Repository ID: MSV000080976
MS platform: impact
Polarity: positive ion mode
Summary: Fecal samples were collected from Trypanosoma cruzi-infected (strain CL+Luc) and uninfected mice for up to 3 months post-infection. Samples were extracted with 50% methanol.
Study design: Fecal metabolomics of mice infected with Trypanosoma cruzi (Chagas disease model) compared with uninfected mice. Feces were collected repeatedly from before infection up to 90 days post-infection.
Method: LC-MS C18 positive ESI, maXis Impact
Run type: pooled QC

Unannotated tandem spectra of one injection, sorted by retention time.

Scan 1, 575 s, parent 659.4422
mz,intensity
117.097,11
175.138,9
233.180,7
389.251,12
447.294,15
454.290,7
505.335,12
563.375,12
621.421,8
659.441,100

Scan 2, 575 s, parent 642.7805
mz,intensity
117.097,91
175.138,58
389.252,90
447.296,100
505.338,56
563.378,72
609.386,54
639.424,99
639.762,78
640.422,58

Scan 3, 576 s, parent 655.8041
mz,intensity
117.097,48
133.091,29
175.138,34
389.254,40
447.293,46
505.335,31
563.376,32
653.426,94
653.761,100
654.099,65

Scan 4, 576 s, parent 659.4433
mz,intensity
117.098,13
133.091,9
175.138,10
389.255,15
447.294,14
505.338,14
563.379,11
621.419,10
653.409,9
659.442,100

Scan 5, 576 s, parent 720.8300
mz,intensity
87.051,66
117.097,89
133.092,52
157.129,54
175.138,73
233.180,34
717.473,100
717.810,89
718.144,86
718.479,49

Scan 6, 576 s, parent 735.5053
mz,intensity
117.097,80
133.091,42
157.127,43
175.138,74
233.179,44
731.814,60
732.147,83
732.488,100
732.747,49
732.997,43

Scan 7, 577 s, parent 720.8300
mz,intensity
87.051,49
89.067,46
115.082,47
117.097,100
133.093,60
175.138,70
177.117,41
717.480,82
717.812,88
718.477,42

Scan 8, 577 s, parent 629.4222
mz,intensity
117.097,9
389.255,8
439.279,6
447.294,9
505.333,9
563.378,6
626.423,7
626.673,9
627.908,7
629.421,100

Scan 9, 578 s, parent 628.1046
mz,intensity
117.097,100
175.138,74
389.254,91
447.296,100
505.335,82
563.375,73
621.417,65
624.750,60
625.086,79
626.425,82

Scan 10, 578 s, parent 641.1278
mz,intensity
117.097,54
175.140,31
389.253,46
447.293,49
505.338,41
563.378,31
621.417,35
638.755,100
639.091,84
639.423,77

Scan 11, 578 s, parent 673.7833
mz,intensity
99.087,9
117.097,16
133.092,9
175.136,14
389.251,11
447.290,18
505.331,15
563.374,13
621.416,13
673.783,100

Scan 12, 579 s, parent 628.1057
mz,intensity
117.097,79
175.139,73
389.251,85
447.296,100
505.336,76
563.379,70
621.417,56
624.747,60
625.084,55
626.422,73

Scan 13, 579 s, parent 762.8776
mz,intensity
117.098,92
175.139,100
409.270,79
438.290,86
447.296,92
467.313,100
496.332,81
505.335,84
679.461,85
737.502,100

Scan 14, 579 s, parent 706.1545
mz,intensity
99.088,37
117.098,100
133.092,51
175.138,71
233.179,52
447.295,42
505.335,37
702.801,85
703.134,92
703.470,61

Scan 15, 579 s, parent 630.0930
mz,intensity
117.097,12
389.254,15
447.293,17
505.339,13
563.378,11
621.419,11
626.675,9
626.926,9
628.407,9
630.092,100

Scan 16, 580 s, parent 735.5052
mz,intensity
117.097,81
175.139,57
447.295,46
563.376,41
621.420,43
731.812,92
732.149,100
732.488,99
732.742,53
732.991,51

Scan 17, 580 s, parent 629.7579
mz,intensity
117.098,7
389.254,11
391.233,5
447.295,12
468.303,5
505.337,8
563.379,8
621.416,7
626.673,5
629.757,100

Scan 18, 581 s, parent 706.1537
mz,intensity
117.097,78
133.092,54
175.138,75
177.119,45
447.294,63
505.334,50
702.464,46
702.800,100
703.133,66
703.468,51

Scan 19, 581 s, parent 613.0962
mz,intensity
117.097,76
175.138,51
389.255,66
405.248,46
446.286,38
447.296,100
505.338,67
521.331,40
563.374,55
611.391,61

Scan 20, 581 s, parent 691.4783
mz,intensity
117.097,100
175.138,53
233.180,43
389.252,44
447.291,44
505.333,39
563.376,37
688.125,86
688.460,98
688.795,64

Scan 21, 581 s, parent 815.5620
mz,intensity
389.254,7
447.296,8
505.337,9
563.379,8
621.421,7
812.895,15
813.228,21
813.563,15
813.897,8
815.564,100

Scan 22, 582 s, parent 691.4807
mz,intensity
99.087,55
117.097,99
133.092,46
175.139,61
389.254,44
447.293,72
505.334,45
563.375,56
688.124,89
688.460,100

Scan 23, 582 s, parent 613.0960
mz,intensity
117.098,94
175.138,88
233.181,49
389.252,85
405.250,54
447.295,91
505.338,100
563.379,67
579.375,50
611.393,55

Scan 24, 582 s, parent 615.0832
mz,intensity
117.098,5
347.207,4
389.253,6
405.248,5
417.270,4
446.285,4
447.295,10
505.338,8
563.378,7
615.084,100

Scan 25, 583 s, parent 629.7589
mz,intensity
117.097,8
389.254,10
447.297,13
505.338,9
563.377,7
621.418,6
626.427,6
626.676,7
626.932,6
629.758,100

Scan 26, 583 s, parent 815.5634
mz,intensity
117.098,6
447.296,9
505.337,8
563.381,8
621.422,8
812.896,17
813.229,22
813.564,17
813.898,9
815.565,100

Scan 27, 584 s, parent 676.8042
mz,intensity
117.097,55
175.139,41
447.295,35
505.337,32
673.449,39
673.788,40
673.955,53
674.208,100
674.460,73
674.710,44

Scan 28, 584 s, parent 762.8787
mz,intensity
117.097,95
175.138,85
409.271,79
438.293,100
447.294,100
467.310,87
496.333,92
621.420,75
679.464,77
737.502,96

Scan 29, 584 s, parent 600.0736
mz,intensity
117.097,3
361.223,4
389.255,6
419.265,4
424.273,4
447.298,7
477.308,4
505.336,4
593.390,4
600.072,100

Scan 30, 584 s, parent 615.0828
mz,intensity
117.098,6
175.139,5
389.254,9
405.252,4
446.289,4
447.296,10
505.340,7
563.379,7
579.376,5
615.083,100
